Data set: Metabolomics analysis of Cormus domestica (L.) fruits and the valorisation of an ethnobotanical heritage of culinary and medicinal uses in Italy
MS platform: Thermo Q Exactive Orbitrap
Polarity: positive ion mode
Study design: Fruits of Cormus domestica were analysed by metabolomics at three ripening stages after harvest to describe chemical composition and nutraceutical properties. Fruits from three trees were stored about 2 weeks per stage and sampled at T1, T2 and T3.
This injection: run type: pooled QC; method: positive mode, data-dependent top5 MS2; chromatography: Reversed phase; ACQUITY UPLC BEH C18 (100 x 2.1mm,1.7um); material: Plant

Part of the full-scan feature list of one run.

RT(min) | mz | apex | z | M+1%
0.05 | 102.9700 | 3.8e6 | - | -
0.05 | 159.9689 | 2.2e6 | - | -
0.05 | 113.0231 | 1.2e6 | - | -
0.06 | 85.0282 | 3.4e6 | - | -
0.09 | 130.1588 | 6.8e6 | - | -
0.09 | 118.0861 | 6.0e6 | 1 | 6
0.09 | 282.2789 | 5.6e6 | - | -
0.09 | 283.2629 | 1.4e6 | - | -
0.11 | 102.9701 | 4.0e6 | - | -
0.11 | 391.2837 | 9.7e5 | - | -
0.15 | 172.9921 | 2.2e6 | - | -
0.15 | 148.9755 | 1.2e6 | - | -
0.16 | 122.0962 | 2.0e6 | - | -
0.20 | 102.9701 | 4.0e6 | - | -
0.23 | 124.0391 | 6.2e5 | - | -
0.24 | 102.1276 | 3.2e6 | - | -
0.24 | 98.9840 | 1.1e6 | - | -
0.24 | 116.9717 | 9.6e5 | - | -
0.24 | 107.0701 | 5.7e5 | - | -
0.29 | 148.9755 | 1.2e6 | - | -
0.29 | 99.0803 | 9.5e5 | - | -
0.30 | 102.9701 | 4.2e6 | - | -
0.31 | 140.0679 | 8.8e5 | - | -
0.31 | 90.9475 | 6.3e5 | - | -
0.33 | 183.0861 | 2.4e6 | - | -
0.34 | 128.0421 | 5.8e5 | - | -
0.36 | 129.0520 | 4.3e6 | 1 | 3
0.36 | 198.0969 | 8.5e5 | - | -
0.37 | 150.9686 | 3.2e6 | - | -
0.37 | 164.9842 | 1.7e6 | - | -
0.37 | 161.9693 | 1.5e6 | - | -
0.37 | 173.9845 | 1.2e6 | - | -
0.37 | 118.9788 | 1.0e6 | - | -
0.37 | 136.9529 | 9.1e5 | - | -
0.37 | 122.9737 | 7.7e5 | - | -
0.38 | 125.0387 | 4.3e6 | - | -
0.38 | 111.0231 | 4.0e6 | - | -
0.38 | 139.0179 | 1.9e6 | - | -
0.38 | 93.0125 | 1.0e6 | - | -
0.40 | 167.0127 | 1.6e6 | - | -
0.40 | 126.9366 | 5.6e5 | - | -
0.41 | 161.0292 | 6.7e6 | - | -
0.41 | 171.9914 | 6.3e6 | - | -
0.41 | 138.9912 | 5.9e6 | - | -
0.41 | 160.0452 | 5.3e6 | - | -
0.41 | 265.0228 | 4.8e6 | - | -
0.41 | 88.9524 | 4.7e6 | - | -
0.41 | 100.0242 | 4.0e6 | - | -
0.41 | 138.9890 | 3.7e6 | - | -
0.41 | 176.9704 | 3.6e6 | - | -
0.41 | 140.9522 | 3.5e6 | - | -
0.41 | 124.9735 | 3.2e6 | - | -
0.41 | 177.0067 | 3.0e6 | - | -
0.41 | 73.0133 | 2.8e6 | - | -
0.41 | 182.9022 | 2.8e6 | - | -
0.41 | 152.0093 | 2.7e6 | - | -
0.41 | 144.9806 | 2.7e6 | - | -
0.41 | 158.9629 | 2.6e6 | - | -
0.41 | 109.0344 | 2.4e6 | - | -
0.41 | 191.0223 | 2.1e6 | - | -
0.41 | 152.9684 | 2.0e6 | - | -
0.41 | 142.9491 | 2.0e6 | - | -
0.41 | 174.0245 | 1.9e6 | - | -
0.41 | 129.9789 | 1.7e6 | - | -
0.41 | 181.0374 | 1.5e6 | - | -
0.41 | 82.0136 | 1.5e6 | - | -
0.41 | 160.9596 | 1.5e6 | - | -
0.41 | 174.9911 | 1.0e6 | - | -
0.41 | 251.0426 | 9.3e5 | - | -
0.41 | 175.0257 | 5.7e5 | - | -
0.41 | 267.0385 | 5.5e5 | - | -
0.42 | 130.0860 | 2.2e6 | - | -
0.44 | 175.1187 | 3.4e6 | - | -
0.45 | 91.4609 | 1.4e6 | - | -
0.47 | 86.0599 | 6.1e6 | - | -
0.47 | 385.1315 | 5.5e6 | - | -
0.47 | 122.0809 | 4.5e6 | - | -
0.47 | 387.1469 | 3.9e6 | - | -
0.47 | 217.0108 | 2.1e6 | - | -
0.47 | 189.0158 | 1.5e6 | - | -
0.48 | 291.1070 | 5.7e6 | - | -
0.48 | 328.1057 | 3.7e6 | - | -
0.48 | 451.1440 | 3.4e6 | - | -
0.48 | 277.0908 | 3.1e6 | - | -
0.48 | 149.0265 | 2.5e6 | - | -
0.48 | 432.1706 | 2.4e6 | - | -
0.48 | 100.0755 | 1.5e6 | - | -
0.49 | 211.0597 | 7.2e6 | - | -
0.49 | 296.1337 | 7.0e6 | - | -
0.49 | 181.0492 | 6.7e6 | - | -
0.49 | 176.0915 | 6.6e6 | - | -
0.49 | 255.0972 | 6.4e6 | - | -
0.49 | 124.0391 | 6.3e6 | - | -
0.49 | 295.1021 | 6.2e6 | - | -
0.49 | 191.1023 | 6.1e6 | - | -
0.49 | 169.0493 | 6.0e6 | - | -
0.49 | 123.0550 | 5.7e6 | - | -
0.49 | 151.0387 | 5.4e6 | - | -
0.49 | 187.0598 | 5.1e6 | - | -
0.49 | 649.2181 | 4.8e6 | - | -
0.49 | 286.0919 | 4.4e6 | - | -
0.49 | 337.0526 | 3.9e6 | - | -
0.49 | 310.1129 | 3.6e6 | - | -
0.49 | 236.1125 | 2.8e6 | - | -
0.49 | 135.0438 | 2.8e6 | - | -
0.49 | 351.0683 | 2.8e6 | - | -
0.49 | 116.0760 | 2.7e6 | - | -
0.49 | 282.1182 | 2.7e6 | - | -
0.49 | 243.0859 | 2.1e6 | - | -
0.49 | 414.1601 | 1.9e6 | - | -
0.49 | 201.0755 | 1.8e6 | - | -
0.49 | 273.0967 | 1.8e6 | - | -
0.49 | 327.1285 | 1.8e6 | - | -
0.49 | 458.1498 | 1.8e6 | - | -
0.49 | 386.1651 | 1.5e6 | - | -
0.49 | 430.1550 | 1.4e6 | - | -
0.49 | 177.0544 | 1.2e6 | - | -
0.49 | 228.0499 | 9.8e5 | - | -
0.49 | 505.1754 | 9.6e5 | - | -
0.50 | 247.0575 | 6.6e6 | - | -
0.50 | 186.0758 | 6.0e6 | - | -
0.50 | 144.0653 | 5.9e6 | - | -
0.50 | 144.1017 | 5.8e6 | - | -
0.50 | 261.0602 | 5.7e6 | - | -
0.50 | 202.1070 | 5.6e6 | - | -
0.50 | 116.0748 | 5.5e6 | - | -
0.50 | 189.1230 | 5.5e6 | - | -
0.50 | 244.0926 | 5.3e6 | - | -
0.50 | 82.0650 | 5.1e6 | - | -
0.50 | 148.0965 | 5.1e6 | - | -
0.50 | 193.0493 | 5.0e6 | - | -
0.50 | 164.0916 | 4.6e6 | - | -
0.50 | 102.1276 | 4.5e6 | - | -
0.50 | 123.0438 | 4.3e6 | - | -
0.50 | 139.0499 | 4.1e6 | - | -
0.50 | 223.0809 | 4.1e6 | - | -
0.50 | 246.0604 | 4.1e6 | - | -
0.50 | 194.1172 | 4.0e6 | - | -
0.50 | 192.0863 | 3.9e6 | - | -
0.50 | 153.0544 | 3.6e6 | - | -
0.50 | 187.1075 | 3.6e6 | - | -
0.50 | 172.0965 | 3.6e6 | - | -
0.50 | 247.1286 | 3.6e6 | - | -
0.50 | 225.0754 | 3.4e6 | - | -
0.50 | 162.1122 | 3.4e6 | - | -
0.50 | 158.0810 | 3.4e6 | - | -
0.50 | 114.0912 | 3.2e6 | - | -
0.50 | 173.0920 | 3.1e6 | - | -
0.50 | 178.0707 | 3.0e6 | - | -
0.50 | 175.1075 | 2.9e6 | - | -
0.50 | 167.0369 | 2.9e6 | - | -
0.50 | 174.1121 | 2.9e6 | - | -
0.50 | 348.0700 | 2.8e6 | - | -
0.50 | 219.1336 | 2.8e6 | - | -
0.50 | 219.0972 | 2.7e6 | - | -
0.50 | 188.1277 | 2.7e6 | - | -
0.50 | 280.1025 | 2.7e6 | - | -
0.50 | 243.0496 | 2.7e6 | - | -
0.50 | 125.0595 | 2.6e6 | - | -
0.50 | 250.0919 | 2.5e6 | - | -
0.50 | 235.0597 | 2.5e6 | - | -
0.50 | 142.0861 | 2.5e6 | - | -
0.50 | 208.1177 | 2.4e6 | - | -
0.50 | 290.1232 | 2.4e6 | - | -
0.50 | 232.1176 | 2.3e6 | - | -
0.50 | 224.1126 | 2.3e6 | - | -
0.50 | 168.0653 | 2.3e6 | - | -
0.50 | 235.0810 | 2.3e6 | - | -
0.50 | 190.1071 | 2.2e6 | - | -
0.50 | 216.0865 | 2.2e6 | - | -
0.50 | 231.0262 | 2.1e6 | - | -
0.50 | 114.0548 | 2.0e6 | - | -
0.50 | 194.1020 | 2.0e6 | - | -
0.50 | 173.0446 | 1.9e6 | - | -
0.50 | 337.1119 | 1.8e6 | - | -
0.50 | 132.0652 | 1.8e6 | - | -
0.50 | 370.1703 | 1.8e6 | - | -
0.50 | 195.0051 | 1.7e6 | - | -
0.50 | 227.0582 | 1.7e6 | - | -
0.50 | 513.1210 | 1.7e6 | - | -
0.50 | 88.0392 | 1.7e6 | - | -
0.50 | 233.1130 | 1.7e6 | - | -
0.50 | 350.1443 | 1.7e6 | - | -
0.50 | 84.0806 | 1.7e6 | - | -
0.50 | 126.0548 | 1.6e6 | - | -
0.50 | 192.1229 | 1.6e6 | - | -
0.50 | 178.1070 | 1.6e6 | - | -
0.50 | 256.1289 | 1.6e6 | - | -
0.50 | 231.0973 | 1.6e6 | - | -
0.50 | 137.0595 | 1.5e6 | - | -
0.50 | 277.1030 | 1.5e6 | - | -
0.50 | 321.1172 | 1.4e6 | - | -
0.50 | 107.0490 | 1.2e6 | - | -
0.50 | 287.0756 | 1.2e6 | - | -
0.50 | 337.0757 | 1.0e6 | - | -
0.50 | 230.1020 | 1.0e6 | - | -
0.50 | 264.1075 | 9.2e5 | - | -
0.50 | 249.0965 | 8.4e5 | - | -
0.51 | 220.1176 | 5.1e6 | - | -
0.51 | 153.0755 | 4.7e6 | - | -
0.51 | 504.1919 | 4.3e6 | - | -
0.51 | 189.0758 | 4.3e6 | - | -
0.51 | 71.0490 | 4.0e6 | - | -
0.51 | 234.0969 | 3.9e6 | - | -
0.51 | 162.0758 | 3.9e6 | - | -
0.51 | 137.0807 | 3.5e6 | - | -
0.51 | 135.0649 | 3.5e6 | - | -
0.51 | 152.0704 | 3.2e6 | - | -
0.51 | 105.0545 | 3.1e6 | - | -
0.51 | 207.0860 | 2.9e6 | - | -
0.51 | 305.0856 | 2.9e6 | - | -
0.51 | 70.0367 | 2.7e6 | - | -
0.51 | 220.0813 | 2.7e6 | - | -
0.51 | 171.0649 | 2.7e6 | - | -
0.51 | 191.0547 | 2.4e6 | - | -
0.51 | 195.0649 | 2.3e6 | - | -
0.51 | 75.0439 | 2.3e6 | - | -
0.51 | 262.1283 | 2.3e6 | - | -
0.51 | 225.0155 | 2.1e6 | - | -
0.51 | 195.0860 | 1.9e6 | - | -
0.51 | 202.0707 | 1.8e6 | - | -
0.51 | 112.9997 | 1.7e6 | - | -
0.51 | 121.0395 | 1.6e6 | - | -
0.51 | 173.0555 | 1.6e6 | - | -
0.51 | 131.0102 | 1.6e6 | - | -
0.51 | 192.0501 | 1.4e6 | - | -
0.51 | 146.0446 | 1.3e6 | - | -
0.51 | 263.0870 | 1.2e6 | - | -
0.51 | 197.0806 | 1.1e6 | - | -
0.51 | 296.0975 | 1.0e6 | - | -
0.53 | 177.0755 | 7.2e6 | - | -
0.53 | 113.0595 | 7.2e6 | - | -
0.53 | 280.1388 | 6.9e6 | - | -
0.53 | 157.0493 | 6.8e6 | - | -
0.53 | 113.0343 | 5.1e6 | - | -
0.53 | 522.2025 | 4.2e6 | - | -
0.53 | 200.1126 | 4.2e6 | - | -
0.53 | 131.0701 | 4.0e6 | - | -
0.53 | 228.1438 | 4.0e6 | - | -
0.53 | 300.1651 | 3.8e6 | - | -
0.53 | 72.0806 | 3.5e6 | - | -
0.53 | 121.0646 | 3.1e6 | - | -
0.53 | 173.0809 | 3.0e6 | - | -
0.53 | 143.0700 | 2.6e6 | - | -
0.53 | 197.1016 | 2.5e6 | - | -
0.53 | 284.0987 | 2.1e6 | - | -
0.53 | 274.0918 | 2.1e6 | - | -
0.53 | 141.0180 | 2.0e6 | - | -
0.53 | 460.2019 | 1.8e6 | - | -
0.53 | 291.0835 | 1.5e6 | - | -
0.53 | 179.0700 | 1.5e6 | - | -
0.53 | 250.1282 | 1.4e6 | - | -
0.53 | 149.0806 | 1.3e6 | - | -
0.53 | 123.0650 | 1.3e6 | - | -
0.53 | 172.0602 | 9.2e5 | - | -
0.54 | 321.0790 | 5.3e6 | - | -
0.54 | 131.0337 | 3.1e6 | - | -
0.54 | 155.0701 | 1.7e6 | - | -
0.54 | 291.0473 | 1.6e6 | - | -
0.54 | 343.1232 | 1.4e6 | - | -
0.54 | 245.1283 | 1.3e6 | - | -
0.54 | 395.1154 | 1.3e6 | - | -
0.54 | 95.0490 | 1.1e6 | - | -
0.54 | 349.1103 | 1.1e6 | - | -
0.54 | 181.0703 | 9.1e5 | - | -
0.54 | 154.0861 | 7.9e5 | - | -
0.55 | 125.0232 | 6.1e6 | - | -
0.55 | 388.1809 | 3.5e6 | - | -
0.55 | 71.0126 | 2.3e6 | - | -
0.55 | 191.0913 | 2.1e6 | - | -
0.55 | 344.1547 | 1.5e6 | - | -
0.55 | 197.1282 | 1.1e6 | - | -
0.56 | 119.0701 | 5.4e6 | - | -
0.56 | 330.1391 | 3.1e6 | - | -
0.56 | 212.1125 | 2.7e6 | - | -
0.56 | 316.1235 | 2.7e6 | - | -
0.56 | 155.0337 | 1.9e6 | - | -
0.56 | 117.0228 | 1.7e6 | - | -
0.56 | 256.1387 | 1.6e6 | - | -
0.56 | 119.0337 | 1.5e6 | - | -
0.56 | 256.1021 | 1.3e6 | - | -
0.56 | 148.0425 | 1.1e6 | - | -
0.56 | 196.0815 | 1.0e6 | - | -
0.56 | 88.0756 | 9.6e5 | - | -
0.56 | 340.1232 | 7.6e5 | - | -
0.56 | 328.1599 | 6.3e5 | - | -
0.57 | 135.0286 | 3.7e6 | - | -
0.57 | 335.0946 | 2.8e6 | - | -
0.57 | 233.0419 | 1.3e6 | - | -
0.57 | 291.0194 | 9.8e5 | - | -
0.57 | 312.1287 | 9.5e5 | - | -
0.57 | 127.0751 | 7.6e5 | - | -
0.57 | 376.0057 | 7.1e5 | - | -
0.57 | 115.0500 | 6.7e5 | - | -
0.59 | 245.0629 | 4.4e6 | - | -
0.59 | 152.0551 | 4.0e6 | 1 | 14
0.59 | 321.9615 | 3.4e6 | - | -
0.59 | 238.0918 | 3.0e6 | - | -
0.59 | 293.0083 | 2.1e6 | - | -
0.59 | 219.0846 | 2.1e6 | - | -
0.59 | 268.1388 | 2.0e6 | - | -
0.59 | 172.9845 | 1.8e6 | - | -
0.59 | 154.0020 | 1.8e6 | - | -
0.59 | 322.9698 | 1.6e6 | - | -
0.59 | 176.1279 | 1.5e6 | - | -
0.59 | 492.1917 | 1.3e6 | - | -
0.59 | 306.9970 | 1.3e6 | - | -
0.59 | 277.9717 | 1.2e6 | - | -
0.59 | 368.0032 | 1.1e6 | - | -
0.59 | 411.1471 | 1.1e6 | - | -
0.59 | 312.9668 | 1.1e6 | - | -
0.59 | 117.0180 | 1.1e6 | - | -
0.59 | 244.0336 | 1.1e6 | - | -
0.59 | 369.0114 | 1.0e6 | - | -
0.59 | 231.0473 | 1.0e6 | - | -
0.59 | 300.1287 | 9.4e5 | - | -
0.59 | 324.9696 | 8.6e5 | - | -
0.59 | 99.0075 | 8.5e5 | - | -
0.59 | 330.9634 | 6.9e5 | - | -
0.59 | 267.0544 | 6.8e5 | - | -
0.59 | 359.0083 | 6.3e5 | - | -
0.59 | 377.0052 | 6.1e5 | - | -
0.60 | 497.1473 | 3.7e6 | - | -
0.60 | 238.1282 | 3.1e6 | - | -
0.60 | 107.0701 | 2.7e6 | - | -
0.60 | 240.1438 | 2.2e6 | - | -
0.60 | 240.1074 | 2.0e6 | - | -
0.60 | 152.0471 | 1.7e6 | - | -
0.60 | 270.1545 | 1.3e6 | - | -
0.60 | 130.0972 | 1.3e6 | - | -
0.60 | 177.0229 | 1.2e6 | - | -
0.60 | 379.9668 | 9.8e5 | - | -
0.60 | 234.9534 | 7.8e5 | - | -
0.60 | 340.1600 | 7.4e5 | - | -
0.60 | 218.9810 | 7.3e5 | - | -
0.60 | 164.0341 | 6.0e5 | - | -
0.61 | 372.1133 | 9.2e5 | - | -
0.61 | 259.1286 | 8.0e5 | - | -
0.61 | 314.1807 | 7.5e5 | - | -
0.61 | 183.0049 | 6.2e5 | - | -
0.63 | 187.0603 | 2.0e6 | - | -
0.63 | 326.1807 | 1.4e6 | - | -
0.63 | 173.0417 | 9.7e5 | - | -
0.64 | 291.1049 | 3.6e6 | - | -
0.64 | 377.0687 | 1.2e6 | - | -
0.65 | 221.0419 | 2.1e6 | - | -
0.65 | 161.0120 | 1.5e6 | - | -
0.65 | 176.9843 | 1.4e6 | - | -
0.65 | 201.0366 | 1.4e6 | - | -
0.65 | 184.9785 | 6.0e5 | - | -
0.66 | 123.0472 | 3.0e6 | - | -
0.66 | 206.0258 | 8.9e5 | - | -
0.66 | 426.0087 | 8.7e5 | - | -
0.66 | 206.0658 | 6.8e5 | - | -
0.66 | 105.0367 | 6.3e5 | - | -
0.66 | 127.0749 | 6.0e5 | - | -
0.68 | 169.0130 | 2.3e6 | - | -
0.68 | 187.0236 | 1.0e6 | - | -
0.68 | 242.9899 | 8.8e5 | - | -
0.68 | 281.1422 | 6.0e5 | - | -
0.69 | 247.1287 | 1.7e6 | - | -
0.69 | 292.9593 | 6.6e5 | - | -
0.69 | 302.0393 | 6.6e5 | - | -
0.70 | 111.0075 | 7.0e6 | - | -
0.70 | 275.0735 | 6.4e6 | 1 | 11
0.70 | 157.0131 | 5.4e6 | - | -
0.70 | 407.0429 | 4.6e6 | 1 | 14
0.70 | 423.1106 | 4.4e6 | 1 | 15
0.70 | 437.9724 | 1.8e6 | 1 | 35
0.70 | 212.0075 | 1.3e6 | - | -
0.70 | 256.1289 | 1.1e6 | - | -
0.70 | 220.0412 | 1.0e6 | - | -
0.70 | 308.0192 | 1.0e6 | - | -
0.70 | 455.0479 | 8.6e5 | - | -
0.70 | 303.0684 | 8.5e5 | - | -
0.70 | 409.0188 | 8.4e5 | - | -
0.70 | 316.0550 | 7.9e5 | - | -
0.70 | 454.0399 | 7.8e5 | - | -
0.70 | 410.0502 | 6.4e5 | - | -
0.70 | 189.0391 | 6.2e5 | - | -
0.70 | 242.1577 | 5.9e5 | - | -
0.70 | 87.0075 | 5.6e5 | - | -
0.71 | 273.0215 | 4.9e6 | 1 | 12
0.71 | 261.0943 | 4.2e6 | 1 | 11
0.71 | 268.0661 | 2.7e6 | - | -
0.71 | 228.0839 | 1.4e6 | - | -
0.71 | 291.9511 | 1.4e6 | - | -
0.71 | 276.9865 | 8.3e5 | - | -
0.71 | 127.0437 | 6.9e5 | - | -
0.71 | 164.0539 | 6.6e5 | - | -
0.71 | 333.0789 | 5.8e5 | - | -
0.73 | 319.0998 | 4.8e6 | 1 | 11
0.73 | 317.0841 | 1.7e6 | - | -
0.73 | 302.0867 | 1.2e6 | - | -
0.73 | 187.0079 | 9.8e5 | - | -
0.73 | 284.1702 | 9.7e5 | - | -
0.73 | 176.0551 | 8.4e5 | - | -
0.73 | 175.1076 | 7.4e5 | - | -
0.73 | 348.1288 | 5.6e5 | - | -
0.74 | 338.1807 | 4.1e6 | 1 | 14
